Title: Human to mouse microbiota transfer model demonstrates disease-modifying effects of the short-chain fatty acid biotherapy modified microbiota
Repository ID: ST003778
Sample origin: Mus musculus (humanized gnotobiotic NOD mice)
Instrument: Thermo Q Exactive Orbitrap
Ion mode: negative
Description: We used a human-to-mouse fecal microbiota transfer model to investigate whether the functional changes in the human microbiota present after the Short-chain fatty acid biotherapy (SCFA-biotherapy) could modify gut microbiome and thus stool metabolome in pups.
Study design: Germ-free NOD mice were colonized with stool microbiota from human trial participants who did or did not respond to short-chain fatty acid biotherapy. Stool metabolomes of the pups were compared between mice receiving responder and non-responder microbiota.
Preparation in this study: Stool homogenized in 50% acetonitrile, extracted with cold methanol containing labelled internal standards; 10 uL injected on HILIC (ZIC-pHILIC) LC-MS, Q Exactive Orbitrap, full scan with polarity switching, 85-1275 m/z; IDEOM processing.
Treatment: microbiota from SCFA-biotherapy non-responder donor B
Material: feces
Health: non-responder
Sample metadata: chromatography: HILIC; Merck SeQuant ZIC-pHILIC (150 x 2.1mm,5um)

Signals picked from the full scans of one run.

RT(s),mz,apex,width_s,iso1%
453,425.290,1.0e6,5,-
453,465.322,5.9e5,6,-
453,238.044,5.7e5,7,-
453,393.264,5.3e5,4,-
453,214.610,5.2e5,5,-
453,331.624,5.1e5,5,-
453,271.061,4.7e5,8,-
453,341.197,4.6e5,4,-
454,123.902,1.6e6,7,-
454,243.171,1.6e6,9,-
454,580.326,8.0e5,5,-
454,324.080,5.8e5,5,-
454,253.108,5.5e5,5,-
455,389.270,1.5e6,11,-
456,556.324,1.7e6,5,-
456,385.234,1.4e6,7,-
457,609.145,2.3e6,34,-
457,277.122,2.2e6,5,-
457,376.104,2.0e6,8,-
457,364.104,1.5e6,9,-
457,321.062,1.3e6,3,-
457,436.282,1.2e6,5,-
458,290.104,2.3e6,7,-
458,353.088,2.1e6,9,-
458,283.062,2.1e6,5,-
458,467.193,1.7e6,8,-
458,371.097,1.4e6,7,-
458,349.092,1.4e6,7,-
458,640.158,1.4e6,10,-
458,361.092,1.3e6,9,-
458,357.167,1.3e6,10,-
458,266.103,1.2e6,9,-
458,241.097,1.2e6,7,-
459,377.087,2.6e6,7,-
459,380.135,2.6e6,6,-
459,209.045,2.6e6,7,-
459,329.233,2.6e6,8,-
459,306.098,2.6e6,5,-
459,367.103,2.5e6,7,-
459,312.108,2.5e6,8,-
459,240.088,2.5e6,7,-
459,319.130,2.4e6,6,-
459,202.018,2.4e6,5,-
459,540.255,2.2e6,5,-
459,541.171,2.2e6,6,-
459,394.114,2.2e6,8,-
459,145.050,2.2e6,9,-
459,150.989,2.2e6,5,-
459,241.119,2.2e6,6,-
459,379.102,2.1e6,7,-
459,368.134,2.1e6,5,-
459,167.035,2.0e6,7,-
459,348.109,2.0e6,6,-
459,493.159,2.0e6,4,-
459,352.104,2.0e6,11,-
459,320.135,1.9e6,6,-
459,259.130,1.9e6,7,-
459,396.129,1.8e6,7,-
459,338.124,1.8e6,8,-
459,161.045,1.8e6,10,-
459,236.092,1.8e6,7,-
459,349.201,1.8e6,7,-
459,265.144,1.8e6,6,-
459,293.067,1.8e6,7,-
459,581.279,1.7e6,5,-
459,339.156,1.7e6,9,-
459,490.240,1.6e6,6,-
459,309.098,1.6e6,8,-
459,315.072,1.6e6,10,-
459,362.089,1.5e6,8,-
459,365.087,1.4e6,8,-
459,281.114,1.4e6,8,-
459,421.209,1.4e6,5,-
459,155.035,1.4e6,9,-
459,89.024,1.3e6,8,-
459,235.061,1.3e6,6,-
459,941.511,1.3e6,13,-
459,513.175,1.3e6,9,-
459,275.103,1.3e6,9,-
459,216.078,1.3e6,9,-
459,265.071,1.2e6,10,-
459,497.181,1.2e6,6,-
459,305.068,1.1e6,12,-
459,261.044,1.1e6,8,-
459,182.082,1.0e6,6,-
459,156.066,2.6e6,14,-
459,255.087,2.6e6,5,-
459,313.093,2.6e6,6,-
459,653.338,2.6e6,6,-
459,327.099,2.6e6,5,-
459,311.078,2.5e6,8,-
459,250.072,2.5e6,9,-
459,280.083,2.4e6,6,-
459,379.249,2.4e6,6,-
459,204.033,2.4e6,7,-
459,167.071,2.4e6,5,-
459,141.019,2.4e6,8,-
459,393.193,2.4e6,6,-
459,355.102,2.2e6,8,-
459,364.186,2.2e6,6,-
459,427.233,2.2e6,9,-
459,237.077,2.2e6,5,-
459,154.062,2.2e6,6,-
459,569.332,2.1e6,6,-
459,365.135,2.1e6,8,-
459,261.088,2.1e6,5,-
459,183.077,2.1e6,4,-
459,367.249,2.1e6,7,-
459,248.057,2.1e6,7,-
459,281.067,2.1e6,7,-
459,286.093,2.0e6,9,-
459,223.109,2.0e6,9,-
459,351.039,2.0e6,9,-
459,236.057,2.0e6,9,-
459,214.072,2.0e6,9,-
459,491.285,1.9e6,5,-
459,275.078,1.9e6,7,-
459,266.126,1.9e6,5,-
459,246.099,1.9e6,7,-
459,366.119,1.9e6,8,-
459,204.091,1.9e6,7,-
459,208.062,1.9e6,7,-
459,340.140,1.9e6,5,-
459,296.114,1.9e6,9,-
459,212.093,1.8e6,6,-
459,350.172,1.8e6,7,-
459,209.082,1.8e6,7,-
459,328.103,1.8e6,5,-
459,340.103,1.8e6,6,-
459,421.160,1.8e6,8,-
459,200.093,1.8e6,10,-
459,350.124,1.8e6,9,-
459,347.114,1.8e6,7,-
459,128.017,1.8e6,5,-
459,215.048,1.8e6,6,-
459,297.098,1.8e6,8,-
459,409.222,1.8e6,5,-
459,367.212,1.7e6,9,-
459,383.098,1.7e6,8,-
459,183.066,1.7e6,8,-
459,299.126,1.7e6,7,-
459,284.078,1.6e6,8,-
459,153.056,1.6e6,5,-
459,137.024,1.5e6,7,-
459,389.164,1.5e6,6,-
459,393.166,1.5e6,6,-
459,381.228,1.4e6,8,-
459,289.165,1.4e6,11,-
459,157.050,1.4e6,9,-
459,245.139,1.4e6,7,-
459,203.083,1.4e6,10,-
459,360.109,1.4e6,6,-
459,298.093,1.3e6,6,-
459,353.172,1.3e6,8,-
459,126.056,1.3e6,7,-
459,273.098,1.3e6,8,-
459,171.066,1.3e6,8,-
459,259.118,1.2e6,6,-
459,210.087,1.2e6,6,-
459,189.077,1.2e6,8,-
459,270.084,1.1e6,6,-
460,288.156,2.6e6,39,-
460,337.091,2.5e6,8,-
460,169.051,2.5e6,8,-
460,128.035,2.5e6,7,-
460,159.030,2.4e6,8,-
460,186.023,2.3e6,7,-
460,385.114,2.3e6,6,-
460,244.082,2.1e6,9,-
460,175.061,2.1e6,5,-
460,277.071,2.1e6,14,-
460,222.077,2.1e6,8,-
460,287.150,2.1e6,98,-
460,299.077,2.0e6,7,-
460,224.609,2.0e6,5,-
460,210.041,2.0e6,8,-
460,123.045,1.9e6,7,-
460,119.017,1.8e6,6,-
460,245.114,1.8e6,8,-
460,151.051,1.7e6,5,-
460,322.093,1.7e6,8,-
460,170.082,1.7e6,5,-
460,357.080,1.6e6,7,-
460,354.119,1.6e6,12,-
460,194.046,1.5e6,8,-
460,182.046,1.5e6,7,-
460,235.082,1.5e6,11,-
460,292.083,1.5e6,11,-
460,547.277,1.4e6,6,-
460,297.146,1.4e6,11,-
460,266.067,1.4e6,8,-
460,247.119,1.4e6,9,-
460,131.035,1.3e6,7,-
460,221.093,1.3e6,7,-
460,230.103,1.3e6,9,-
460,195.032,1.2e6,10,-
460,330.065,1.2e6,9,-
460,203.092,1.1e6,7,-
460,363.178,1.1e6,6,-
460,301.092,1.1e6,9,-
460,162.023,1.1e6,12,-
460,217.108,1.0e6,6,-
460,417.082,9.4e5,6,-
461,256.083,2.4e6,8,-
461,161.082,2.3e6,9,-
461,225.041,2.2e6,8,-
461,213.041,2.2e6,9,-
461,246.077,2.1e6,10,-
461,301.056,1.9e6,8,-
461,255.051,1.8e6,4,-
461,235.028,1.7e6,11,-
461,147.030,1.7e6,7,-
461,101.024,1.6e6,9,-
461,320.079,1.4e6,27,-
461,389.124,1.2e6,11,-
461,361.161,1.2e6,5,-
461,261.113,1.1e6,6,-
461,229.108,1.1e6,14,-
461,291.072,1.0e6,7,-
462,349.023,2.5e6,8,-
462,233.066,2.5e6,14,-
462,171.030,1.8e6,15,-
462,179.002,1.7e6,11,-
462,213.976,1.6e6,12,-
462,306.157,1.5e6,4,-
462,303.072,1.4e6,11,-
464,150.056,1.8e6,8,-
464,310.129,8.2e5,12,-
464,509.218,8.0e5,9,-
464,178.026,7.1e5,7,-
465,549.237,2.1e6,9,28
465,289.064,1.7e6,15,34
465,280.236,9.8e5,125,-
465,282.252,5.9e5,95,-
465,229.082,4.4e5,10,-
466,405.177,5.7e5,6,-
466,351.090,5.2e5,5,-
467,134.061,6.9e5,5,-
467,274.076,6.3e5,13,-
467,198.049,5.2e5,9,-
467,246.044,4.2e5,7,-
467,510.219,3.2e5,5,-
468,491.125,6.9e5,11,-
468,265.107,6.8e5,9,-
469,205.071,2.5e6,20,-
469,350.088,2.0e6,19,-
469,579.134,8.8e5,16,-
469,373.130,5.1e5,11,-
469,459.129,4.2e5,17,-
469,226.018,3.6e5,8,-
469,249.088,1.5e6,13,-
469,256.094,8.9e5,14,-
469,380.098,7.7e5,75,-
469,374.135,4.7e5,11,-
470,329.183,1.2e6,32,-
470,293.176,9.3e5,143,-
470,181.069,7.3e5,17,-
470,363.145,7.0e5,15,-
470,218.067,4.7e5,9,-
470,433.161,4.4e5,5,-
470,392.181,4.2e5,28,-
470,466.135,2.9e5,4,-
471,173.997,1.7e6,20,-
471,453.101,1.0e6,16,-
471,360.108,7.7e5,23,-
471,203.035,5.4e5,8,-
471,106.041,4.2e5,5,-
471,191.082,4.2e5,11,-
471,305.070,3.9e5,14,-
472,188.093,1.4e6,36,-
472,123.902,1.2e6,149,-
472,137.035,6.0e5,16,-
472,387.128,5.8e5,10,-
472,207.077,5.2e5,18,-
472,228.033,5.1e5,19,-
472,277.120,5.1e5,17,-
472,189.056,5.0e5,13,-
472,363.120,4.4e5,11,-
472,739.496,3.9e5,8,-
472,134.047,3.6e5,14,-
472,307.082,3.6e5,4,-
472,327.071,3.1e5,8,-
472,368.101,3.1e5,5,-
473,267.146,1.2e6,30,-
473,187.038,5.4e5,10,-
473,338.183,4.4e5,10,-
473,393.082,3.8e5,7,-
473,220.083,3.3e5,6,-
474,305.088,2.6e6,31,-
474,241.217,7.5e5,140,-
474,269.114,6.5e5,24,-
474,286.129,5.1e5,37,-
474,215.103,4.3e5,46,-
474,352.151,4.0e5,18,-
474,313.141,3.8e5,18,-
474,233.045,3.3e5,15,-
474,109.041,2.9e5,8,-
474,85.029,2.8e5,17,-
475,129.056,1.5e6,16,-
475,211.072,1.3e6,30,-
475,361.129,9.1e5,16,-
475,262.086,7.5e5,13,-
475,218.013,6.3e5,11,-
475,359.193,4.2e5,28,-
476,349.152,1.1e6,19,-
476,165.032,8.3e5,9,-
476,165.082,6.2e5,7,-
476,165.074,5.3e5,7,-
476,287.057,4.4e5,24,-
476,417.082,4.4e5,13,-
476,415.123,4.4e5,15,-
476,201.023,4.0e5,9,-
476,184.044,3.9e5,12,-
476,332.062,3.6e5,12,-
476,320.113,3.4e5,6,-
476,121.059,3.0e5,6,-
476,296.077,2.6e5,5,-
476,306.120,2.6e5,7,-
477,318.109,1.6e6,14,-
477,274.093,9.4e5,24,-
477,554.139,8.8e5,14,-
477,139.003,6.1e5,35,-
477,178.595,5.2e5,30,-
477,179.082,3.9e5,32,-
477,194.046,3.5e5,13,-
477,377.217,2.6e5,5,-
478,333.120,1.1e6,14,-
478,253.108,8.3e5,15,-
478,323.124,4.5e5,25,-
478,111.045,3.9e5,16,-
478,153.030,3.7e5,10,-
479,163.040,1.5e6,12,-
479,229.090,4.0e5,19,-
479,315.072,3.7e5,8,-
479,233.032,3.5e5,6,-
479,622.177,2.5e5,6,-
479,366.167,4.1e5,25,-
479,359.114,3.9e5,5,-
479,234.088,3.7e5,24,-
479,191.035,3.4e5,15,-
479,324.080,3.1e5,8,-
479,309.061,2.5e5,7,-
480,222.044,2.3e6,23,-
480,181.018,1.7e6,15,-
480,227.076,4.4e5,13,-
480,291.049,4.1e5,11,-
480,607.129,3.2e5,11,-
480,347.125,2.9e5,11,-
480,327.071,2.7e5,20,-
481,226.091,7.5e5,41,-
481,193.098,5.3e5,15,-
481,266.089,5.0e5,15,-
481,259.149,4.8e5,54,-
481,225.007,4.4e5,15,-
481,272.126,3.8e5,13,-
481,207.051,3.4e5,16,-
481,251.076,3.1e5,5,-
481,282.029,2.9e5,9,-
482,297.061,1.1e6,24,-
482,288.081,5.3e5,24,-
482,169.098,3.7e5,34,-
482,599.151,3.7e5,62,-
482,433.256,3.2e5,15,-
482,117.019,3.0e5,24,-
483,238.035,8.4e5,15,-
483,210.016,7.8e5,55,-
483,185.057,3.3e5,33,-
483,209.002,2.7e5,8,-
483,240.099,2.5e5,13,-
484,332.122,8.0e5,19,-
484,520.211,5.7e5,24,-
484,131.037,4.7e5,10,-
484,317.086,3.5e5,23,-
484,247.071,2.6e5,21,-
485,212.033,1.8e6,15,-
485,254.066,1.7e6,58,-
485,144.045,1.5e6,15,-
485,384.129,3.6e5,113,-
485,259.028,2.6e5,15,-
486,190.033,1.1e6,13,-
486,403.125,9.9e5,26,-
486,218.122,9.8e5,38,-
486,166.000,8.5e5,27,-
486,190.074,7.4e5,9,-
486,152.986,6.8e5,12,-
486,256.236,5.6e5,84,-
486,221.012,4.2e5,11,-
486,281.139,3.3e5,27,-
486,246.044,3.3e5,25,-
486,157.087,2.9e5,14,-
486,281.113,2.7e5,10,-
486,261.134,2.7e5,9,-
487,614.391,1.3e6,23,-
487,227.067,7.4e5,18,-
487,211.008,4.5e5,42,-
487,326.088,4.3e5,24,-
487,331.150,4.1e5,23,-
487,373.113,3.6e5,29,-
487,135.045,3.4e5,5,-
487,350.124,3.0e5,4,-
